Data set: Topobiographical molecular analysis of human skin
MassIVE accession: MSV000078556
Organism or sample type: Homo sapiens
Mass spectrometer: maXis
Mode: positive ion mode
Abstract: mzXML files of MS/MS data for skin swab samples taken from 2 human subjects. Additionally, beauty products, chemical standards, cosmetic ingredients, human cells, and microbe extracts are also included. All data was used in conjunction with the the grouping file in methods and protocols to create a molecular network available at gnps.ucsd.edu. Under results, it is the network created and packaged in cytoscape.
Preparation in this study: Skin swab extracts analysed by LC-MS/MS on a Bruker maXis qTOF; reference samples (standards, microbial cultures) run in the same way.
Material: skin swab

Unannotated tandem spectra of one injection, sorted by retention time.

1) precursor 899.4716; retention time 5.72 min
mz,intensity
96.0942,38
117.0721,100
119.0911,54
121.0641,38
152.0613,37
167.1077,38
193.1105,38
211.1527,49
215.0916,37
215.1762,38
278.1958,65
292.0533,42
305.9285,40
335.1724,37
337.2140,74
387.1599,40
397.2419,52
458.2646,37
503.4711,45
599.2770,51
720.3312,51
779.3141,45
816.3732,37
818.3791,62
895.4675,45
896.4432,71
896.5799,42
897.5420,52

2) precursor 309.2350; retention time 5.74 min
mz,intensity
84.9458,7
95.0852,5
99.0895,6
107.0865,5
123.0441,16
129.0726,6
143.0842,5
145.0986,5
150.0988,5
151.0870,6
173.1292,6
175.1101,5
193.1222,100
194.1239,12
195.1328,5
203.1403,5
213.1103,5
229.0275,6
246.1913,6
249.1469,12
253.0774,7
258.1636,6
264.2208,6
267.1557,5
277.1183,6
283.0379,5
293.2050,8
303.2323,5

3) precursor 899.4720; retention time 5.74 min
mz,intensity
131.0826,65
133.0720,62
136.0798,55
177.0943,55
184.1055,55
193.0989,60
195.1164,67
200.1249,55
206.1039,60
206.1268,55
241.1200,97
277.1882,95
339.2198,70
365.1353,58
399.2479,80
409.1052,65
419.2334,55
451.2558,60
599.2253,60
611.7207,60
643.1299,60
659.3107,70
719.3129,80
765.7304,70
773.2370,67
774.1385,67
818.3815,100
895.4604,58

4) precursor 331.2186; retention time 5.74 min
mz,intensity
105.0336,24
106.0356,3
107.0885,3
123.1205,3
129.0703,4
137.0976,4
138.0912,4
148.1951,4
149.0600,100
150.0631,21
150.0939,3
171.1024,4
175.1154,4
187.0334,4
189.1276,3
203.1374,4
203.1714,4
210.1225,3
227.0908,4
228.1407,3
234.0346,3
277.2341,4
295.2273,3
305.1639,3
312.2486,3

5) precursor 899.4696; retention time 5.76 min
mz,intensity
105.0673,55
121.1023,51
130.0525,47
133.0990,47
143.0890,45
144.0944,49
146.0991,45
155.0895,49
158.1051,55
169.1042,49
181.1050,53
200.1080,47
224.1430,51
235.1483,62
251.1421,49
268.0906,47
277.1988,100
301.1446,51
329.7669,51
345.0286,51
421.1897,47
479.2551,53
539.2807,64
600.2914,49
780.3395,49
802.1815,62
849.3721,72
849.8380,77

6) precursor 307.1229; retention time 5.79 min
mz,intensity
105.0334,10
109.0293,11
109.1020,14
122.8559,9
123.0852,11
125.0963,15
135.0843,10
139.1118,10
151.1066,9
153.0878,14
160.0638,10
163.0745,48
164.0791,16
165.0904,22
165.1280,8
171.1003,8
176.1140,8
179.1064,26
186.1453,13
193.1171,10
245.1880,15
261.0790,9
263.1965,31
265.1719,9
273.1831,17
291.1926,100
292.2032,22
303.0869,9

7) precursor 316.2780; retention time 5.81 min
mz,intensity
103.0513,4
105.0336,28
106.0508,24
110.0699,5
127.0364,6
147.9459,6
149.0594,100
150.0631,23
151.0636,7
155.1391,4
167.1052,5
171.9957,5
202.1129,4
211.2055,8
236.2023,5
245.2258,4
256.0213,4
271.0582,5
279.2276,4
283.2308,5
291.8938,6
294.1503,6
298.2444,4
299.2155,4

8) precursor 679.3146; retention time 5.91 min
mz,intensity
113.0625,2
128.0670,2
133.0876,2
165.1292,2
168.1038,2
175.0942,2
177.1088,3
197.0092,4
212.1274,2
221.1369,4
232.1130,2
268.0807,2
321.1734,2
329.1749,2
330.0051,2
335.2111,5
337.1038,100
338.1077,18
339.1122,3
340.1141,3
352.9027,2
363.7724,2
365.1349,48
366.1373,19
367.1394,2
469.2041,2
589.2501,2
677.3438,3

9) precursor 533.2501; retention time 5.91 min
mz,intensity
105.0335,20
160.9908,5
163.0761,12
178.9982,3
341.0710,4
359.0780,2
362.1276,100
363.1293,18
364.1219,3
365.1222,2
381.1004,3
399.1131,4
503.1371,24
504.1433,9
505.1506,5
521.1427,3
531.3604,3

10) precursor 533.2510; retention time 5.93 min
mz,intensity
104.9328,7
105.0328,32
106.0382,9
119.0836,6
160.9973,7
163.0739,17
164.0824,7
168.1064,7
215.0197,6
248.8000,6
255.0468,6
272.0869,6
313.0972,6
360.0919,7
362.0831,7
362.1278,100
363.1261,17
364.1186,12
365.1367,6
366.1541,7
419.0989,8
431.0070,6
503.1413,54
504.1404,21
513.3069,6
518.3557,6
530.3435,6
531.3676,11

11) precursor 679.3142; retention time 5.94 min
mz,intensity
117.0927,3
133.0850,4
155.0697,2
168.1109,2
177.1130,3
193.1271,2
207.8488,2
221.1407,3
232.1263,2
282.8004,2
334.2122,2
337.1040,100
338.1078,29
339.1071,8
358.1440,2
365.1354,62
366.1387,15
367.1429,4
391.4085,2
403.4344,2
425.7683,3
469.1096,2
639.9873,2
677.4405,3

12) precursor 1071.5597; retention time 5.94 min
mz,intensity
95.0484,64
109.0999,62
121.0619,64
143.0884,69
156.0816,62
184.1162,57
195.0412,62
204.1021,55
219.1228,60
226.1748,60
245.1566,62
262.1178,57
309.1854,57
329.2308,79
393.1452,57
422.1819,60
449.2587,83
584.0732,55
592.2805,100
652.3177,76
711.3243,57
759.3558,69
790.3712,57
831.3708,55
891.3960,76
892.4073,76
1067.5054,60
1068.5874,62

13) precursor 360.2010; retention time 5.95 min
mz,intensity
103.0553,3
105.0330,24
106.0375,3
107.0371,3
163.0230,3
163.0757,100
164.0795,12
165.0884,4
216.0199,4
231.0631,3
231.1750,3
250.1002,4
255.1566,3
261.0501,3
277.2176,3
278.0823,4
279.2407,3
302.0562,3
303.2046,3
305.1848,3
311.1849,3
317.1868,3
358.1553,3
358.1967,3

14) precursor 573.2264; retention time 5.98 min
mz,intensity
105.0346,26
112.0898,18
124.0819,21
133.0864,15
149.0602,15
156.0690,14
157.1065,13
159.0790,14
191.1095,14
193.0826,15
194.0952,16
203.1173,15
217.1667,13
247.9349,13
251.1166,13
261.1061,60
272.8974,18
329.7268,15
337.1036,100
339.7120,15
365.1353,53
366.1361,14
416.4771,17
475.7861,16
543.7144,14
554.3834,14
555.6622,14
571.3330,19

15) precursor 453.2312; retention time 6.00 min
mz,intensity
123.0454,51
133.0650,59
133.0871,93
141.1151,49
144.0821,46
149.0943,51
165.0929,100
175.1020,51
177.1126,63
177.1312,59
188.0995,80
209.1165,51
225.1680,56
245.1377,49
248.1354,56
271.1888,56
278.2179,68
280.2314,63
302.0525,56
305.1288,49
348.1673,49
352.2043,49
371.0783,49
383.2765,61
389.2083,63
410.9367,49
443.3119,83
450.2590,61

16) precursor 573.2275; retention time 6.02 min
mz,intensity
102.0706,26
103.0795,16
107.0864,15
133.0835,26
139.0789,16
146.0934,31
149.0196,41
173.0874,15
194.0847,16
211.0602,15
238.1590,16
243.1465,18
261.1096,100
262.1179,16
267.1636,16
295.8680,17
334.8813,18
337.1054,87
338.1182,30
363.2153,16
365.1367,80
366.1413,18
366.6909,16
375.3925,17
481.2016,16
483.8790,16
542.4916,16
570.8051,15

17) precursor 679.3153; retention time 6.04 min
mz,intensity
102.0673,4
105.0327,4
124.0849,3
133.0844,4
155.0981,3
163.0804,3
190.1196,3
212.1318,5
241.8152,3
251.8295,4
261.7059,3
265.1641,4
273.1770,3
294.1878,3
319.1916,5
320.1978,3
325.7031,3
337.1041,54
337.1579,3
337.2020,4
338.1094,10
353.2066,3
355.1626,3
365.1358,100
366.1369,18
367.1384,10
480.2905,3
641.0240,3

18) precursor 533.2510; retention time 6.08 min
mz,intensity
105.0336,14
160.9907,3
163.0751,8
179.0010,2
362.1276,100
363.1306,13
364.1250,2
381.1001,11
399.1099,9
400.1151,3
503.1358,17
504.1383,6
521.1478,3
522.1553,2

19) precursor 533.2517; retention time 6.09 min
mz,intensity
105.0330,14
163.0752,15
164.0787,3
179.0002,2
197.0105,2
295.0836,2
362.1276,100
363.1301,18
363.1775,2
364.1228,6
381.0982,8
399.1095,11
403.1111,2
503.1412,16
504.1390,6
521.1527,3
531.3619,3

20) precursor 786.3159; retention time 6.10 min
mz,intensity
101.9454,11
105.0342,56
109.1020,7
124.0843,8
133.0885,15
160.9879,10
163.0770,17
164.0818,14
171.0842,8
175.0944,9
177.1138,8
178.9994,7
235.1218,8
254.1445,8
325.1795,8
365.1278,7
436.2947,8
440.7207,10
444.0960,100
445.1016,32
446.7730,8
447.2733,8
448.2199,8
460.7368,8
462.1051,69
463.1116,15
467.7584,8
580.3361,8

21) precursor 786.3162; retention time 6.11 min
mz,intensity
105.0322,21
117.0928,5
163.0754,18
173.0795,5
179.0037,9
183.1435,6
197.0121,8
210.1138,5
224.1073,5
241.9994,6
278.0159,6
281.1410,6
283.0382,6
309.6785,5
322.0663,5
341.0844,6
344.2460,6
369.1889,5
371.0595,5
387.2850,7
389.2518,7
444.0950,100
445.0998,31
446.1006,14
462.1059,78
463.1158,18
479.7154,6
564.3816,6

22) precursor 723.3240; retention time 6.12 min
mz,intensity
105.0303,3
146.0847,3
157.1291,3
160.9933,3
163.0751,5
191.1207,3
193.0856,3
206.1039,3
215.0478,3
221.1465,3
244.1458,3
279.2007,4
317.8812,3
331.2561,3
340.7099,3
343.2175,3
345.7195,3
351.1755,3
362.1020,3
365.1326,5
381.1090,100
382.1129,42
383.1085,14
384.1115,4
402.9073,3
475.5524,3
491.1182,3
556.1784,3

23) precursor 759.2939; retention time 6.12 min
mz,intensity
95.0464,10
124.0865,15
133.0835,15
160.9913,15
163.0765,10
175.1281,10
197.0184,19
217.1259,10
221.0549,10
265.1676,11
294.0274,10
302.1978,10
308.9861,13
323.7789,12
365.1362,25
372.1135,10
390.1703,10
399.1091,18
417.0801,34
418.0775,28
421.2339,54
427.7686,10
431.9322,11
435.0880,100
436.0922,59
437.0797,18
438.0778,13
439.0815,14

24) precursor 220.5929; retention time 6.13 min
mz,intensity
105.0339,93
106.0361,11
116.9991,14
132.9733,9
133.1017,6
134.9940,5
150.9916,7
157.0517,5
160.9903,27
163.0760,40
164.0764,5
179.0017,19
180.0035,6
191.0511,13
194.0260,5
194.9716,9
197.0126,33
199.0181,6
200.0589,39
201.1838,6
208.0523,7
209.0644,100
210.0704,10
211.0687,8
215.0230,7
217.8765,6
218.0686,30
219.0712,5

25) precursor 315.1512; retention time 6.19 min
mz,intensity
105.0326,37
117.0635,5
149.0589,100
150.0621,18
179.1459,6
212.8259,6
237.1566,6
273.8905,7
279.2306,8
312.1712,6
313.1732,6

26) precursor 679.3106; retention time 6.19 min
mz,intensity
100.9887,3
133.0843,5
160.9933,3
168.1038,3
175.1364,6
177.1135,5
193.1077,4
203.7698,3
233.1684,4
251.0475,3
261.1689,4
279.8190,3
287.1874,5
320.1808,3
335.1614,3
337.1038,49
338.1115,11
338.2078,3
339.1036,3
365.1358,100
366.1390,20
367.1380,3
411.7152,3
448.2996,3
453.3488,4
477.1320,4
561.3276,4
677.4211,3

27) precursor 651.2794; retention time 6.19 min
mz,intensity
102.0706,6
113.0582,6
117.0743,6
117.0900,17
118.0249,5
133.0866,9
152.0637,6
155.0988,6
168.1115,7
177.1112,9
190.0912,6
190.1213,5
199.1360,6
206.1438,7
208.1240,6
243.1557,10
254.1443,6
297.2395,7
337.1042,100
338.1088,17
354.2225,7
365.1386,9
386.4441,6
417.2691,5
425.9159,6
432.4778,7
564.7122,5
648.3997,6

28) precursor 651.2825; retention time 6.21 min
mz,intensity
102.0706,6
124.0777,6
124.9096,5
133.0863,13
151.1163,6
157.0768,5
177.1160,5
183.1140,5
199.1221,5
221.1378,5
223.1286,5
259.1358,6
271.1138,5
284.1596,5
311.1183,6
325.6708,5
337.1044,100
338.1078,20
339.1040,10
341.1604,6
343.1514,5
344.2056,5
349.1962,6
378.8329,6
467.3156,5
509.0275,5
601.6907,5
649.3420,7

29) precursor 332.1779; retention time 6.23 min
mz,intensity
92.0580,8
105.0338,46
106.0360,5
132.0922,7
142.0705,6
149.0255,9
149.0591,100
150.0629,25
181.1364,6
284.1463,9
284.9512,6
302.1634,7

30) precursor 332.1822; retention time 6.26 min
mz,intensity
75.0020,6
105.0082,4
105.0345,23
106.0396,4
111.1195,5
121.0094,4
128.9483,6
149.0595,100
150.0628,16
169.1056,5
173.0926,6
185.0103,4
193.1270,4
209.1149,4
222.1559,4
231.0842,4
233.0713,4
284.1059,4
311.1743,4
